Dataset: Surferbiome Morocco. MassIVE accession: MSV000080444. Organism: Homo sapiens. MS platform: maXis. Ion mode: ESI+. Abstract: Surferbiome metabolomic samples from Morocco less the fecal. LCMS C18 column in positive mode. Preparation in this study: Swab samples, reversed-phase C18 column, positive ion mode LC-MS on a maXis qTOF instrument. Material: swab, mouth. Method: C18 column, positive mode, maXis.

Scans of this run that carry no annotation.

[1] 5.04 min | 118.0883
118.0898 100
105.8736 1
91.0606 12

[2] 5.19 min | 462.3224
462.3199 100
459.3377 20
445.2817 24
443.3164 24
417.3181 42
416.3145 52
415.2849 27
357.1881 21
324.2899 26
321.2452 30
308.1598 21
306.1718 28
304.2688 44
297.2595 20
264.1591 21
261.1099 39
235.1442 21
169.1045 20
167.0711 23
149.0640 39
125.0950 36
99.0452 21

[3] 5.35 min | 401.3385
399.3057 64
385.3013 35
384.3067 37
383.3248 97
379.1751 44
338.1396 36
331.1941 35
249.1147 35
247.1764 39
226.2175 39
179.1420 35
175.1471 36
163.0766 63
161.1157 45
158.0859 36
153.1330 36
149.0696 39
135.1405 35
135.1197 35
133.0974 37
115.0894 100
107.0858 48

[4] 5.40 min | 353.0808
353.0774 100
337.2330 10
335.2581 10
317.2005 10
309.1066 11
307.1944 11
296.3418 12
294.1456 10
279.2300 19
262.2181 10
250.2108 11
249.1492 12
183.1416 11
175.1360 14
164.1373 11
160.0427 12
151.1494 10
149.1327 10
123.0449 10
109.1031 23
103.0761 14
99.0790 10

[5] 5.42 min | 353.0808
353.0801 100
351.2001 18
343.1992 11
337.2420 12
335.2558 22
315.1965 12
311.0810 12
296.2667 14
282.2076 11
255.0957 12
249.1493 11
243.2111 22
208.0523 13
184.0737 21
177.1311 12
173.1379 12
151.1495 12
127.1109 11
121.1035 11
103.0799 11
101.0696 11
99.0474 12

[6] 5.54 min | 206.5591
204.0528 40
202.0067 13
198.0176 22
197.0110 13
195.0520 66
194.1098 23
188.1139 19
182.9802 14
179.0060 14
164.9865 8
161.9874 15
160.9916 47
150.1351 17
150.0931 16
135.9713 13
127.1131 21
125.1285 17
106.0372 42
105.0359 100
100.9916 15
94.0649 12
76.1062 20

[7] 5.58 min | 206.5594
204.8932 26
204.0536 21
197.0158 19
195.0508 18
194.0934 23
189.1515 13
187.0795 12
182.9965 12
179.0083 18
164.1477 11
160.9921 35
151.1471 20
149.0970 29
135.0851 24
134.0958 19
123.1177 20
115.0516 13
106.0393 15
105.0355 100
104.0509 20
97.1064 20
95.0857 15

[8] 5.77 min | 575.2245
573.3312 6
555.4114 7
541.3797 9
535.5190 6
413.2298 6
409.7419 6
371.2480 8
366.1382 10
365.1385 27
338.1103 24
337.1052 100
304.2294 6
262.1162 18
261.1110 60
233.0738 9
227.1329 8
213.1201 7
207.1526 8
191.1411 6
184.0815 7
171.1373 6
165.0885 7

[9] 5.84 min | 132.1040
132.1047 100
126.8333 16
118.9693 14
113.9860 11
113.9626 9
86.0992 54
85.9503 9

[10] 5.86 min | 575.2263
573.3207 10
406.1538 7
387.0936 6
368.2473 9
366.1439 7
365.1373 32
363.2579 11
338.1096 22
337.1071 100
304.1020 6
293.1685 7
265.1625 9
262.1088 14
261.1117 54
245.1995 7
245.1372 6
232.1309 7
225.1505 7
185.0758 10
155.1016 12
142.0886 7
133.0894 17

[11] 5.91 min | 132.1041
132.1048 100
113.9668 12
105.0367 6
87.0911 12
86.0980 73

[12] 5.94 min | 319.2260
319.2266 100
317.2679 7
317.1946 6
301.2159 16
300.1007 7
298.1686 8
283.2292 10
264.0788 6
255.2354 9
241.1570 6
189.1159 6
189.0913 6
183.1121 7
165.0708 7
163.1457 7
151.1119 7
149.0611 10
135.1174 8
135.0874 6
126.0620 7
99.0830 7
96.0885 7

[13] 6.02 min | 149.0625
149.0623 100
133.0597 3
130.9676 4
107.9929 3
105.0344 26
104.8534 2
88.0510 3
85.9577 2

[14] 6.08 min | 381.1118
381.1125 100
370.2598 10
363.3122 9
363.2440 13
362.2256 10
361.2847 9
325.6574 10
309.1347 9
271.0958 10
249.2026 12
242.1056 9
218.1116 9
214.1402 10
189.1214 9
165.1705 12
149.1328 10
139.0435 10
130.0584 12
123.0802 10
105.0326 9
89.0648 9
88.0770 9

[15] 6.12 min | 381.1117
381.1101 100
379.3425 13
367.2706 8
365.2056 7
363.2602 8
360.1777 7
355.2151 7
309.1882 7
275.2252 7
270.0623 7
241.1475 8
211.1804 8
207.1041 7
188.0757 8
155.0131 8
152.1555 7
146.0777 8
135.0826 7
134.0312 7
123.1198 7
123.0889 9
105.0333 9

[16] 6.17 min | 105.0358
105.0774 7
105.0571 8
105.0359 100
104.9939 7
104.0692 10

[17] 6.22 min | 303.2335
288.1455 68
285.1133 64
277.2207 70
271.1283 86
242.2044 71
238.0952 62
201.1290 100
189.0939 59
188.0893 98
173.1220 66
170.1221 91
167.1485 68
154.0864 76
149.0963 61
137.0582 61
133.0971 64
123.0978 61
121.1012 59
107.0878 81
105.0708 64
97.9957 60
95.0895 64

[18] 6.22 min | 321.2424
321.2427 100
319.2607 11
319.2239 11
304.1857 10
303.2232 10
301.2173 12
298.1718 10
286.2590 10
267.0881 10
263.2390 10
262.2493 18
221.2077 10
213.1261 11
184.1194 10
183.1357 10
167.1896 10
167.1433 10
147.1126 11
123.0845 10
105.0712 11
85.1064 11
78.0151 12

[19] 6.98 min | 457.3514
457.3524 100
455.3476 7
438.3635 3
419.3424 2
399.2960 4
360.7441 2
351.2009 6
314.2773 2
313.2721 6
308.2337 2
235.0868 2
233.0824 3
229.2151 2
221.1411 3
215.1858 3
203.1753 2
188.1113 3
166.0902 3
134.0382 3
109.1044 3
95.0855 2
89.0592 4

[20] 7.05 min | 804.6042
804.6037 100
802.5193 10
795.5120 8
788.5873 9
338.1251 8
326.3105 8
313.2690 9
277.1877 8
219.2197 9
207.0327 9
197.2286 8
195.2137 8
177.1142 18
171.1141 8
166.0786 9
152.1041 8
147.1223 9
139.1115 8
133.0904 26
113.1322 8
89.0588 8
87.0452 8

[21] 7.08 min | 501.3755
501.3765 100
499.4268 5
498.3408 4
464.9878 4
463.2063 3
444.3347 5
384.2469 5
359.0355 3
313.2758 4
262.1183 4
261.1167 4
254.1447 4
245.0682 4
241.1383 5
202.1734 3
149.0768 3
141.1704 4
135.0849 4
133.0869 4
123.0536 4
102.0667 3
90.0655 3

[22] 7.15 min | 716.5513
716.5497 100
714.4536 13
701.4352 11
699.5327 18
697.9523 11
668.4783 9
574.4617 10
503.3087 10
464.2214 13
461.2677 17
443.3595 11
373.1380 9
337.1050 26
324.1956 11
221.1409 10
219.1185 9
199.1607 10
198.2276 10
179.1315 14
177.1153 16
155.1106 10
93.0748 10

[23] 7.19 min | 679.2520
677.4813 38
366.1413 26
365.1379 100
338.1101 5
337.1062 54

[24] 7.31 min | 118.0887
118.0885 100
113.5491 7
106.0271 20
75.3486 5

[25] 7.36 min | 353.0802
353.0787 76
351.2169 100
351.1400 57
333.2787 85
331.3054 99
313.2938 39
301.2970 51
293.1648 44
251.2813 38
235.1326 41
233.1251 50
219.2110 58
207.1358 39
189.1652 55
184.0764 46
183.0960 51
157.1241 47
138.1450 54
129.1563 48
123.1222 78
121.1013 42
97.0986 65

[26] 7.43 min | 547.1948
545.3987 24
544.3376 6
508.3294 6
491.3622 6
363.1761 8
338.1087 33
337.2341 5
337.1075 100
333.2960 5
323.7807 6
311.1479 5
277.1417 6
235.1570 5
234.0781 8
233.0781 12
215.1480 6
188.1114 6
178.1486 6
177.1709 6
157.0544 5
119.0864 5
90.0525 5

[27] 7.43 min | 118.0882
118.0884 100
80.1898 7
78.7756 9

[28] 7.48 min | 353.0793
351.2093 74
351.1768 73
348.4189 50
337.2598 48
335.2998 49
335.2440 44
333.2816 50
332.2952 52
331.3040 100
329.1538 47
325.2059 49
313.2905 75
272.1608 41
175.0054 54
156.1340 45
153.1013 63
121.1036 65
115.1135 61
111.1159 50
103.0780 77
99.0634 52
89.0574 41

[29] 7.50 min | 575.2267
556.3917 9
505.2593 12
367.1382 10
366.1374 27
365.2027 12
365.1364 73
353.2849 8
339.1108 9
338.1089 36
337.1069 100
277.0024 8
262.9964 29
262.1107 10
261.1106 29
237.0533 8
234.0881 8
233.1752 8
233.0792 9
215.1507 8
180.9912 17
155.1057 8
126.9832 8

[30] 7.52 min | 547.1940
545.4045 11
508.4362 6
425.6547 7
407.3195 7
403.0182 6
369.1931 6
339.1287 10
338.1084 38
337.1055 100
257.7278 7
249.0487 6
234.0849 6
233.0816 19
216.9416 6
201.0078 7
197.0956 6
175.1076 6
166.0990 7
161.1106 6
157.0890 7
149.0654 7
120.0513 7
